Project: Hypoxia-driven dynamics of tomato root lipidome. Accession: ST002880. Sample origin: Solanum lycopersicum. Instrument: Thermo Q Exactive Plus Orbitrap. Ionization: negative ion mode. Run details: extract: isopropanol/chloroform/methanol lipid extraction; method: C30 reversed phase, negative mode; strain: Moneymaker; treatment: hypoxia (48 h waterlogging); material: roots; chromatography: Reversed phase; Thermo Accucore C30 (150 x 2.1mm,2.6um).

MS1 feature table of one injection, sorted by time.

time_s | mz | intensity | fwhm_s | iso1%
627 | 164.8944 | 7.3e4 | 59 | -
627 | 780.4821 | 5.7e4 | 13 | -
629 | 806.4972 | 1.4e5 | 18 | 43
630 | 146.9223 | 2.9e5 | 74 | -
630 | 791.4951 | 2.0e5 | 15 | 56
630 | 817.4866 | 1.3e5 | 8 | -
632 | 574.4509 | 1.5e5 | 10 | 45
635 | 117.9177 | 3.7e5 | 8 | -
635 | 591.4300 | 3.3e5 | 10 | 41
635 | 810.5292 | 2.2e5 | 10 | 33
635 | 162.8924 | 1.8e5 | 226 | -
635 | 616.4615 | 1.5e5 | 10 | 41
635 | 551.1988 | 1.0e5 | 11 | -
635 | 407.1687 | 8.0e4 | 73 | -
635 | 203.8830 | 6.8e4 | 43 | -
637 | 796.5135 | 3.0e5 | 11 | 52
637 | 643.1785 | 1.9e5 | 37 | 54
637 | 597.1887 | 1.6e5 | 43 | 57
637 | 789.5154 | 1.0e5 | 8 | 66
637 | 113.0241 | 9.4e4 | 6 | -
637 | 883.4053 | 5.8e4 | 8 | -
639 | 112.9449 | 1.5e5 | 16 | -
639 | 115.8782 | 1.3e5 | 21 | -
639 | 437.2055 | 1.0e5 | 19 | 30
639 | 158.9085 | 1.0e5 | 32 | -
639 | 583.1364 | 7.0e4 | 31 | 43
639 | 843.5026 | 5.5e4 | 14 | -
640 | 216.8533 | 4.8e5 | 6 | -
640 | 112.9804 | 1.5e5 | 43 | -
640 | 115.9227 | 1.4e5 | 14 | -
640 | 260.8989 | 1.3e5 | 10 | -
640 | 115.9153 | 1.3e5 | 32 | -
640 | 158.9678 | 1.1e5 | 27 | -
640 | 158.9809 | 1.0e5 | 41 | -
640 | 217.8534 | 9.6e4 | 10 | -
640 | 228.9054 | 8.9e4 | 55 | -
640 | 135.8936 | 8.6e4 | 35 | -
640 | 116.8858 | 8.1e4 | 13 | -
640 | 144.9269 | 7.9e4 | 23 | -
640 | 144.8652 | 7.6e4 | 40 | -
640 | 116.9310 | 7.6e4 | 19 | -
640 | 629.1262 | 7.0e4 | 19 | -
640 | 115.9248 | 6.0e4 | 47 | -
640 | 202.8565 | 5.3e4 | 10 | -
640 | 197.8559 | 5.0e4 | 10 | -
642 | 259.9006 | 4.3e5 | 16 | -
642 | 130.9277 | 4.0e5 | 55 | -
642 | 772.5134 | 3.8e5 | 14 | 38
642 | 303.8985 | 3.5e5 | 32 | -
642 | 199.8503 | 3.2e5 | 35 | 24
642 | 201.8584 | 2.5e5 | 16 | -
642 | 160.9173 | 2.2e5 | 34 | -
642 | 256.9062 | 2.1e5 | 13 | -
642 | 118.9351 | 1.8e5 | 56 | -
642 | 213.9102 | 1.7e5 | 52 | -
642 | 145.9255 | 1.6e5 | 40 | -
642 | 336.8556 | 1.4e5 | 50 | -
642 | 115.9605 | 1.2e5 | 16 | -
642 | 158.9811 | 1.2e5 | 43 | -
642 | 101.9227 | 1.2e5 | 57 | -
642 | 115.9150 | 1.2e5 | 13 | -
642 | 784.5136 | 1.1e5 | 19 | 47
642 | 198.8637 | 1.1e5 | 10 | -
642 | 118.9314 | 1.0e5 | 56 | -
642 | 417.8758 | 9.4e4 | 21 | -
642 | 274.8959 | 8.8e4 | 11 | -
642 | 158.9105 | 7.9e4 | 31 | -
642 | 176.9123 | 7.0e4 | 29 | -
642 | 144.9797 | 6.8e4 | 24 | -
642 | 193.9307 | 6.4e4 | 32 | -
642 | 242.9056 | 5.9e4 | 21 | -
642 | 144.8667 | 5.5e4 | 27 | -
642 | 711.5056 | 5.0e4 | 11 | -
643 | 112.9883 | 1.5e5 | 37 | -
643 | 805.4866 | 1.0e5 | 8 | -
643 | 160.9900 | 9.3e4 | 40 | -
643 | 119.9230 | 8.8e4 | 42 | -
643 | 115.9405 | 7.1e4 | 39 | -
643 | 144.9782 | 7.0e4 | 31 | -
643 | 116.9678 | 6.8e4 | 32 | -
643 | 100.9446 | 5.9e4 | 32 | -
645 | 767.4871 | 4.8e5 | 14 | 38
645 | 708.4613 | 1.2e5 | 16 | -
645 | 729.4712 | 1.2e5 | 10 | 43
645 | 159.0405 | 8.9e4 | 16 | -
645 | 112.9977 | 7.1e4 | 22 | -
645 | 116.9688 | 6.5e4 | 11 | -
645 | 159.9817 | 5.4e4 | 29 | -
647 | 330.8570 | 1.2e5 | 16 | -
647 | 210.9158 | 9.1e4 | 53 | -
647 | 148.9378 | 8.7e4 | 14 | -
647 | 343.8525 | 7.0e4 | 45 | -
647 | 726.4718 | 6.5e4 | 11 | -
647 | 146.9379 | 6.0e4 | 39 | -
647 | 183.8970 | 5.7e4 | 47 | -
647 | 205.8833 | 5.3e4 | 39 | -
647 | 559.4022 | 5.1e4 | 11 | -
648 | 160.9344 | 1.3e5 | 40 | -
648 | 206.8826 | 1.0e5 | 40 | -
650 | 160.8916 | 1.4e5 | 58 | -
